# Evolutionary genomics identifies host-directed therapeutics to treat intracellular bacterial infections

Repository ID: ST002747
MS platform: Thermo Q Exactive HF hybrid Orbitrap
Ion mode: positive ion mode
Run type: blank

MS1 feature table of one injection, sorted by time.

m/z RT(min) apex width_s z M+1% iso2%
214.0341 4.36 9.5e4 3 - - -
532.3038 4.37 2.7e5 20 - - -
196.1833 4.37 1.3e5 42 - - -
177.0737 4.37 8.8e4 9 - - -
197.1659 4.37 7.6e4 7 - - -
179.0834 4.37 1.1e5 11 - - -
214.1051 4.38 1.6e5 12 - - -
92.0369 4.39 6.0e5 8 - - -
300.2016 4.39 1.4e5 23 - - -
256.1032 4.39 6.8e4 13 - - -
156.1132 4.40 3.8e5 8 - - -
129.1022 4.40 1.7e5 10 - - -
234.1215 4.40 1.3e5 12 - - -
196.1555 4.40 1.2e5 9 - - -
152.0472 4.40 7.0e4 7 - - -
254.1183 4.42 1.2e5 16 - - -
214.1087 4.42 8.3e4 12 - - -
93.0403 4.43 6.3e4 21 - - -
122.0811 4.44 1.2e5 32 - - -
196.1188 4.44 1.0e5 21 - - -
214.0324 4.44 1.2e5 23 - - -
533.3063 4.44 8.0e4 20 - - -
784.5835 4.44 7.8e4 8 1 54 -
554.2875 4.45 1.6e5 14 - - -
60.0446 4.46 1.1e6 2 - - -
466.1755 4.46 1.5e5 6 - - -
196.1554 4.46 1.2e5 8 - - -
73.0761 4.46 6.7e4 21 - - -
174.1489 4.46 6.3e4 18 - - -
80.0495 4.47 9.8e5 3 - - -
116.0706 4.47 8.6e5 11 - - -
88.1121 4.47 7.1e5 4 - - -
141.0658 4.47 2.6e5 52 - - -
786.6000 4.47 2.1e5 8 1 62 -
69.0448 4.47 1.5e5 8 - - -
746.6047 4.47 1.1e5 5 1 48 -
196.2185 4.47 9.4e4 6 - - -
744.5893 4.47 8.7e4 7 - - -
251.0466 4.47 7.6e4 19 - - -
140.1070 4.47 7.5e4 22 - - -
